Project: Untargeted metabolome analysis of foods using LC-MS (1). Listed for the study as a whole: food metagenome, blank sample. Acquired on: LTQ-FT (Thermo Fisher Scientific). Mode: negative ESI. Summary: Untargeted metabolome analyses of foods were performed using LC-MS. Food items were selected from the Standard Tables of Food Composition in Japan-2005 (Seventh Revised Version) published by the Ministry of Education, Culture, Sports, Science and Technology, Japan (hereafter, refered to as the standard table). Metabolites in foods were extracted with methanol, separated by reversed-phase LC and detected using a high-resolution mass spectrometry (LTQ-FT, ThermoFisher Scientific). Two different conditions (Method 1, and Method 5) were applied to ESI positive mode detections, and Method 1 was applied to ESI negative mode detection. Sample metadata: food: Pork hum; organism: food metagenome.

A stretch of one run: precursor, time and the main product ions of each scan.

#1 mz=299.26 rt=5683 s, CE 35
283.11 39
282.16 57
281.29 999
279.38 23
263.63 47
255.21 90
254.37 50
253.27 619
237.09 40
227.23 36
211.27 39
197.21 21
183.15 36
181.30 32

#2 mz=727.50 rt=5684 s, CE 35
684.15 68
682.36 481
681.40 999
680.70 209
607.47 87
590.82 87
589.75 163
472.25 67
465.41 58
447.30 335
311.32 126
296.37 116
295.29 668
279.41 149

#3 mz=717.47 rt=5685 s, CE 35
699.77 412
695.93 337
683.42 402
682.54 609
672.23 999
607.69 295
605.75 282
589.62 400
466.26 197
462.32 234
329.31 545
327.14 202
296.46 255
295.32 549

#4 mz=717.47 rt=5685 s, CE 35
687.74 251
683.60 999
682.69 973
659.56 282
653.50 194
639.47 348
626.99 190
589.29 194
558.61 230
389.48 217
369.24 200
295.29 454
269.11 352
255.37 383

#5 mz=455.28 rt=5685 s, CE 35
441.48 143
440.33 133
436.96 184
420.26 166
419.21 999
409.49 224
408.33 240
397.45 80
255.31 830
217.78 71
202.93 443
201.98 184
200.88 573
163.00 107

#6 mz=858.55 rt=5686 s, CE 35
812.72 16
799.63 23
798.54 999
776.50 11
762.54 11
577.65 15
432.05 10

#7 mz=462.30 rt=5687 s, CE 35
447.35 56
445.38 25
444.42 19
426.34 34
419.48 23
418.80 11
401.30 901
265.38 218
196.06 999
153.00 27
139.91 63

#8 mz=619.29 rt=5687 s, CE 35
574.29 22
457.27 18
440.34 145
439.26 636
333.07 43
316.22 42
315.08 526
304.29 225
303.29 999
259.33 122
242.13 19
241.01 321
223.10 46
205.20 19

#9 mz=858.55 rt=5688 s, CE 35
821.94 23
814.08 11
812.15 15
800.84 23
800.22 21
798.49 999
778.93 10
778.18 27
659.58 13
520.52 20
514.55 16

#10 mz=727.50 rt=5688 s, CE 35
711.41 169
707.63 112
683.14 999
682.41 704
681.72 437
672.69 118
590.43 112
466.41 107
447.48 141
433.34 218
391.36 305
313.43 99
297.41 175
296.20 214

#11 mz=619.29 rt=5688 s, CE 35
603.40 100
575.31 73
441.45 101
440.26 617
439.17 207
316.95 52
316.12 213
315.15 436
305.25 112
304.25 999
303.30 585
259.32 65
241.93 152
241.09 391

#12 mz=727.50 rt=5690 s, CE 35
683.07 112
681.36 975
680.64 298
607.52 172
589.41 383
456.22 60
431.21 62
403.26 108
369.08 220
329.41 251
311.17 58
295.27 999
279.30 67
277.29 56

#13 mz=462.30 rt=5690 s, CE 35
447.24 78
445.43 30
444.14 11
426.08 38
419.38 32
418.28 15
401.26 999
373.05 13
265.26 259
196.00 874
153.05 26
140.00 96

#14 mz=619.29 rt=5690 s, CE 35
573.91 12
457.15 14
440.37 114
439.29 504
333.24 25
316.13 48
315.15 410
304.27 193
303.31 999
260.36 11
259.34 102
242.05 23
241.03 240
223.07 41

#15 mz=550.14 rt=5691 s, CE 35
535.35 23
532.41 35
531.34 29
514.32 347
513.53 59
512.18 21
506.30 17
505.25 23
493.64 22
454.29 999
307.77 18
219.89 700
217.87 37
201.79 86

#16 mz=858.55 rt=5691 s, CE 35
822.70 19
822.09 24
799.23 21
798.49 999
785.86 11
778.82 36
768.23 11
762.61 12
735.30 20
575.45 14
542.32 13
528.29 40
514.14 12
432.16 12

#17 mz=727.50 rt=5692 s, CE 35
709.73 88
681.40 999
680.76 401
607.63 67
589.38 421
465.34 64
447.27 81
431.22 65
403.13 137
369.11 172
329.31 201
311.34 131
295.28 976
277.21 112

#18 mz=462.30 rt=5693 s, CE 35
447.31 31
445.38 45
444.17 13
443.32 30
419.34 25
402.35 11
401.31 766
265.26 208
195.99 999
152.91 10
139.94 40

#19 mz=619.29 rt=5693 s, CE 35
602.88 18
584.32 26
457.28 21
440.33 140
439.27 478
333.18 34
316.19 44
315.15 509
304.37 307
303.29 999
260.24 36
259.30 97
241.01 325
223.10 29

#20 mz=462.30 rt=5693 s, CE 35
448.37 27
447.34 79
445.37 45
427.01 33
420.46 21
419.24 47
403.39 19
402.38 268
401.31 782
266.24 63
265.37 209
197.08 107
195.98 999
139.97 59

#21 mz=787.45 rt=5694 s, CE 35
751.65 31
750.74 106
749.73 145
748.45 60
727.64 15
457.28 392
456.22 999
455.28 114
454.29 86
442.35 27
441.24 15
327.34 22
295.59 27
279.18 41

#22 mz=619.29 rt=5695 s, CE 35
601.52 33
439.23 475
333.14 39
315.18 415
303.33 999
285.26 16
259.27 93
241.06 260
223.06 33
205.15 31

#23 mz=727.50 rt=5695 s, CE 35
691.74 62
681.46 999
680.78 440
607.32 99
589.33 228
431.37 43
415.49 44
403.35 73
369.00 231
329.34 101
311.27 57
295.34 934
293.32 40
277.22 132

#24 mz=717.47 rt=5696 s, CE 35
715.40 323
699.32 621
698.40 999
697.13 342
681.11 739
678.62 450
673.43 315
671.14 807
627.04 478
619.68 314
607.81 524
483.37 312
320.16 294
295.27 851

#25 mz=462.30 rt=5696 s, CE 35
448.45 61
447.20 194
445.56 119
427.05 51
403.40 103
402.35 622
401.29 697
375.38 70
266.18 151
265.21 168
197.06 166
196.06 999
152.90 44
139.91 69

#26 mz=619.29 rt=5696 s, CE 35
441.28 185
440.31 410
439.33 215
317.21 64
316.22 196
315.13 532
305.32 117
304.36 999
303.26 590
260.28 125
259.40 55
243.12 66
242.12 72
241.08 383

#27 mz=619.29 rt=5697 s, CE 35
547.30 10
457.35 12
439.25 410
395.52 11
333.20 27
315.18 379
303.33 999
259.32 79
241.00 257
223.06 25

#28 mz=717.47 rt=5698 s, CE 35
699.51 460
681.36 523
674.08 321
673.16 638
656.55 500
637.20 611
565.15 295
472.45 363
384.60 318
329.36 741
297.08 292
295.32 999
283.14 429
281.59 648

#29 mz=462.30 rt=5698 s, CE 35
448.40 21
447.39 108
445.48 63
427.17 25
419.44 23
403.32 40
402.35 257
401.29 613
266.32 52
265.30 197
209.03 21
197.01 90
196.01 999
139.98 72

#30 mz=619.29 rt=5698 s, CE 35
441.38 65
440.33 663
439.30 151
317.29 33
316.11 214
315.08 405
305.23 120
304.31 999
303.31 576
260.25 110
259.19 58
242.02 87
241.12 276
223.09 45

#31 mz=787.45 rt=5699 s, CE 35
751.44 77
750.48 111
749.79 101
748.55 53
457.22 439
456.27 999
455.49 175
454.33 114
441.37 18
430.59 15
327.32 52
311.39 19
280.27 23
279.27 35

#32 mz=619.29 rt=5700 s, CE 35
439.25 453
333.34 19
315.15 430
303.27 999
285.12 13
259.32 128
241.07 224
223.04 14

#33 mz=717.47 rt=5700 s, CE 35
717.74 333
697.49 361
682.47 341
680.71 821
679.34 306
671.10 442
658.63 455
619.19 457
607.62 318
589.54 559
457.30 310
329.55 445
295.46 999
268.97 410

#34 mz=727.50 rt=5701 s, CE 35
693.49 284
685.97 173
683.20 581
682.25 999
503.23 115
449.27 441
448.35 176
447.41 175
415.59 248
391.43 120
296.31 260
295.30 428
279.23 165
253.28 120

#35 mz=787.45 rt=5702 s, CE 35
769.44 17
751.50 82
750.59 102
749.61 54
748.39 49
457.30 237
456.21 999
455.25 86
454.26 79
442.15 33
441.34 36
327.21 42
311.28 19
279.26 23

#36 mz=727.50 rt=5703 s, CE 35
683.30 967
682.44 999
681.19 257
657.25 323
466.30 262
465.55 496
449.32 735
447.49 564
433.38 263
417.36 318
416.23 223
296.47 337
281.32 230
253.34 217

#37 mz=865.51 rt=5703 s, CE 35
821.50 173
814.67 242
799.08 294
765.75 148
703.60 262
609.36 677
571.48 145
553.41 999
433.30 141
391.34 725
311.22 730
306.42 145
293.41 158
255.29 356

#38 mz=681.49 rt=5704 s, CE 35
663.52 247
645.37 388
634.66 90
623.66 802
621.27 129
607.62 999
605.64 590
589.59 266
587.50 161
493.48 74
328.89 84
311.30 182
295.24 470
293.36 82

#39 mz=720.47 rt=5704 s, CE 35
702.47 219
700.97 229
683.59 999
682.24 599
662.31 267
660.76 257
615.37 269
503.45 242
329.47 589
299.30 185
295.19 377
255.38 215
252.81 242
229.27 192

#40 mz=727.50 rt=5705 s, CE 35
709.39 95
682.37 937
681.17 999
660.40 105
589.26 122
555.36 98
448.38 114
447.32 255
431.33 74
403.28 95
296.49 117
295.26 429
280.46 92
279.20 107

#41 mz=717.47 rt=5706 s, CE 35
700.15 310
683.67 117
682.60 999
679.85 75
672.38 419
667.45 85
642.59 71
589.35 89
482.85 71
464.29 74
403.37 101
329.09 72
311.34 155
295.30 140

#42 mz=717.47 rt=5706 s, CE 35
701.32 82
684.48 72
683.59 508
682.71 999
681.16 48
675.45 45
673.38 852
660.87 47
648.12 76
638.37 52
598.33 49
572.92 40
337.06 41
329.01 117

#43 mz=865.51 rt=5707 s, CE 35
847.52 673
829.40 248
821.94 272
819.44 473
815.06 274
765.48 334
703.58 355
609.43 437
571.35 388
553.54 797
447.31 434
391.18 412
311.27 999
297.01 270

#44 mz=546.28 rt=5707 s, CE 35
528.24 68
511.28 37
510.24 132
508.20 20
494.50 21
482.18 111
462.45 44
459.30 999
454.43 22
450.09 49
432.37 21
392.25 24
387.15 26
305.31 26

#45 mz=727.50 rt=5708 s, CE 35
709.79 168
682.48 842
681.28 999
607.53 88
589.80 76
431.28 80
420.98 75
384.35 65
369.26 137
329.09 55
296.31 111
295.26 246
279.30 178
277.46 55

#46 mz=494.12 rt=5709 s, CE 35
479.35 42
476.38 19
475.70 27
458.31 630
457.31 478
456.29 999
455.39 261
436.43 21
268.24 16
255.22 12

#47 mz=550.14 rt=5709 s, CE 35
535.34 19
532.37 13
531.56 51
514.37 142
513.58 41
511.23 36
505.93 34
493.67 14
477.29 13
454.22 999
219.86 654
217.82 20
201.74 171
167.03 16

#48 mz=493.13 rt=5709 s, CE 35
475.26 16
457.21 519
456.22 999
455.24 197
454.26 528
267.31 12

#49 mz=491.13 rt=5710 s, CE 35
473.45 10
456.25 72
455.22 815
454.21 999
452.47 31

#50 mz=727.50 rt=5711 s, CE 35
690.27 49
684.44 109
682.22 662
681.23 999
667.01 62
589.54 54
545.30 52
447.56 56
431.24 121
415.28 140
369.08 128
296.36 140
295.23 352
279.21 124

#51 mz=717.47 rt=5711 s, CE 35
717.45 84
700.11 77
683.36 176
682.39 999
680.76 92
672.35 173
671.73 173
657.94 99
539.28 112
526.35 122
420.40 239
329.49 104
295.62 134
294.97 137

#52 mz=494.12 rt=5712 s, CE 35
479.27 32
476.26 39
475.43 21
458.19 621
457.22 232
456.22 999
455.43 161
436.59 25
267.83 12
255.27 37

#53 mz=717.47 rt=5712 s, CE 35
701.15 230
697.46 173
684.51 61
683.52 388
682.70 999
682.01 139
675.42 135
673.26 636
665.58 96
645.23 109
463.44 65
409.38 71
327.26 150
295.41 99

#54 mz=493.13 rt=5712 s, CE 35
475.32 16
458.26 10
457.22 477
456.26 999
455.41 354
454.20 456
267.23 12

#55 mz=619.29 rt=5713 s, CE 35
574.04 28
440.37 88
439.29 461
333.23 26
316.11 37
315.18 416
304.27 196
303.30 999
285.27 13
260.29 14
259.30 99
242.10 25
241.09 250
223.03 39

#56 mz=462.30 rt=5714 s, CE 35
457.27 17
447.47 51
445.29 49
443.36 24
426.29 104
424.28 21
419.25 54
418.17 43
401.40 999
391.54 18
265.33 210
196.07 930
153.01 24
139.95 59

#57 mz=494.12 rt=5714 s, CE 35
479.20 49
477.23 15
476.36 38
475.30 12
458.28 773
457.22 646
456.21 999
455.24 306
448.36 29
447.44 12
255.31 18

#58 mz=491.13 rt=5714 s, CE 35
456.32 22
455.19 566
454.24 999
452.35 17

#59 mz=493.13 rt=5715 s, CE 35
475.29 15
457.20 426
456.26 999
455.46 243
454.21 508

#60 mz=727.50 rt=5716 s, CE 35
691.21 89
681.46 999
680.81 213
607.64 112
589.39 334
447.33 211
431.26 157
415.20 103
369.17 532
329.34 221
311.32 132
295.22 498
279.30 169
277.35 69

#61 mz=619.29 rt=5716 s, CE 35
574.34 33
440.31 105
439.27 415
333.12 26
316.10 28
315.06 536
304.41 229
303.29 999
260.32 12
259.31 111
242.06 35
240.98 274
223.00 30
205.12 25

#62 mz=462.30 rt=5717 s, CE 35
447.23 88
445.38 70
444.30 21
443.55 42
441.29 14
426.25 161
419.47 28
418.28 56
405.30 13
401.39 956
399.45 13
265.31 283
196.07 999
139.93 92

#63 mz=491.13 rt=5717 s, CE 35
456.28 42
455.23 643
454.23 999
452.39 14
201.02 11

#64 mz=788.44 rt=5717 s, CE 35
752.56 101
751.47 136
750.50 220
749.55 49
742.71 24
508.35 31
458.32 880
457.25 857
456.22 999
455.27 187
454.36 82
442.39 27
329.29 68
279.36 217

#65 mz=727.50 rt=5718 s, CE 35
681.34 999
680.12 119
678.02 71
648.37 72
607.48 196
589.45 115
447.01 95
431.29 112
403.06 74
368.94 151
329.24 113
311.33 130
295.30 675
277.22 67

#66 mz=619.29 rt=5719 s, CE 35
457.38 14
440.33 124
439.24 493
333.21 31
316.17 30
315.09 403
304.24 180
303.31 999
260.39 13
259.28 70
241.91 18
241.02 314
223.10 50
205.21 15

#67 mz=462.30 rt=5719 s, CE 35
447.38 108
445.30 57
443.71 31
442.99 14
426.23 56
419.31 72
417.39 16
402.13 17
401.27 879
373.27 21
265.29 212
196.08 999
153.02 30
140.06 78

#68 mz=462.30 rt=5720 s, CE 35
447.44 18
421.35 26
420.39 17
404.46 47
403.37 999
375.41 57
197.07 11
196.00 20
139.98 22

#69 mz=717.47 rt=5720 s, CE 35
699.63 210
682.51 999
680.42 97
625.47 86
624.34 68
602.32 76
463.63 83
388.05 118
351.30 74
329.43 172
328.17 66
296.24 143
295.33 330
237.08 93

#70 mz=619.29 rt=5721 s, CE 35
601.33 21
457.27 25
439.26 361
333.23 17
315.07 355
303.35 999
285.31 11
259.25 76
241.10 243
223.02 24
205.34 15

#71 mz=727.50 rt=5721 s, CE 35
681.35 999
680.67 185
607.24 106
589.40 196
546.89 51
447.18 88
431.12 108
403.21 59
369.05 169
329.29 153
311.17 57
295.27 494
279.26 117
277.16 50

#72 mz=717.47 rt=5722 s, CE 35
700.75 999
698.78 214
682.60 309
681.53 666
680.83 536
671.55 261
660.78 195
634.32 225
629.83 405
607.72 226
438.47 203
329.45 236
295.42 424
275.04 270

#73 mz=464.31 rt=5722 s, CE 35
448.41 14
447.32 12
446.29 13
421.36 34
420.28 13
404.33 71
403.35 999
375.27 21
195.98 23
140.00 28

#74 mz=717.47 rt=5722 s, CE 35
700.42 188
685.90 64
683.66 427
682.62 999
673.43 357
653.18 53
650.98 50
590.38 97
575.54 54
480.51 63
329.39 45
296.52 106
255.25 52
231.18 57

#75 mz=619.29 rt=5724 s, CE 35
600.70 20
573.27 10
457.33 25
439.24 422
333.20 32
315.08 399
303.25 999
259.37 103
241.07 191
223.08 26
205.21 15

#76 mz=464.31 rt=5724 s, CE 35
447.49 13
421.32 19
420.30 20
404.46 29
403.34 999
375.31 28
196.06 12
139.90 11

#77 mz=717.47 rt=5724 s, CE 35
699.39 539
698.60 153
682.58 583
680.47 999
673.82 359
671.34 454
657.74 202
649.33 179
628.88 123
437.96 117
386.35 197
295.22 279
293.22 137
255.28 143

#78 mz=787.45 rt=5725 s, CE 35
751.50 61
750.53 76
749.52 45
748.57 52
457.25 216
456.28 999
455.33 128
454.21 86
442.27 14
441.26 34
279.28 11

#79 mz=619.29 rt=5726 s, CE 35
601.61 14
439.34 608
333.10 20
315.16 419
303.34 999
259.32 116
241.08 278
222.98 30

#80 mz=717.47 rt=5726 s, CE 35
717.62 120
699.29 168
698.42 383
682.63 378
681.87 371
680.85 999
670.76 202
585.48 195
491.28 139
464.85 243
329.25 160
311.63 113
295.21 502
277.10 133

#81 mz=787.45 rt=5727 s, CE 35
751.69 45
750.64 77
749.60 54
748.58 45
457.31 246
456.21 999
455.17 116
454.20 98
441.28 29
327.43 12
279.24 15

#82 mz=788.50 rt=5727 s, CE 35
771.12 36
752.54 209
751.45 137
750.57 270
749.47 29
526.34 183
508.28 29
458.18 999
457.22 891
456.14 843
454.41 56
443.30 66
329.24 256
279.22 743

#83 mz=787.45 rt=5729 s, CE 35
751.64 80
750.56 107
749.55 64
748.73 69
464.51 19
457.24 285
456.29 999
455.53 188
454.25 90
441.35 14
311.32 11
279.26 16

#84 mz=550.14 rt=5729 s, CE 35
533.47 16
532.26 27
514.31 329
512.25 27
505.34 34
504.41 21
492.53 17
491.44 18
482.41 15
477.01 19
464.41 57
454.26 999
219.91 591
201.82 179

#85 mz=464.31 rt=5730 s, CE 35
447.29 28
422.35 23
421.42 44
405.32 18
404.38 699
403.39 999
375.45 18
140.05 37

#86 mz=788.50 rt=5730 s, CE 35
752.41 98
751.57 119
750.68 278
749.61 107
526.34 135
508.38 54
458.22 941
457.19 957
456.25 999
455.36 102
454.28 47
443.34 57
329.26 205
279.26 574

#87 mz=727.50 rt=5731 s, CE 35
710.68 106
692.52 111
691.86 75
682.34 999
681.19 863
590.47 97
589.51 181
447.39 162
415.13 98
369.22 224
296.47 107
295.30 609
279.26 189
277.34 77

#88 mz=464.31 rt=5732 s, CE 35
447.26 14
422.40 13
421.25 36
404.36 367
403.35 999
375.31 11
139.89 22

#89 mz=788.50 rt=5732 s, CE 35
769.78 32
752.70 100
751.63 100
750.60 199
749.62 87
742.70 105
526.48 132
458.19 999
457.22 977
456.27 734
455.33 58
454.25 42
329.41 220
279.25 641

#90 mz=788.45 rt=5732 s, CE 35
752.56 79
751.62 145
750.61 151
749.45 125
742.56 56
526.37 44
458.28 592
457.25 999
456.25 876
455.30 119
454.47 44
441.21 37
329.33 135
279.32 385

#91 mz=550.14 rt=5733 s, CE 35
532.10 47
531.30 20
514.22 289
513.56 70
512.14 18
506.43 20
505.38 23
478.22 21
465.45 17
464.66 68
454.20 999
219.75 647
201.85 112
166.88 20
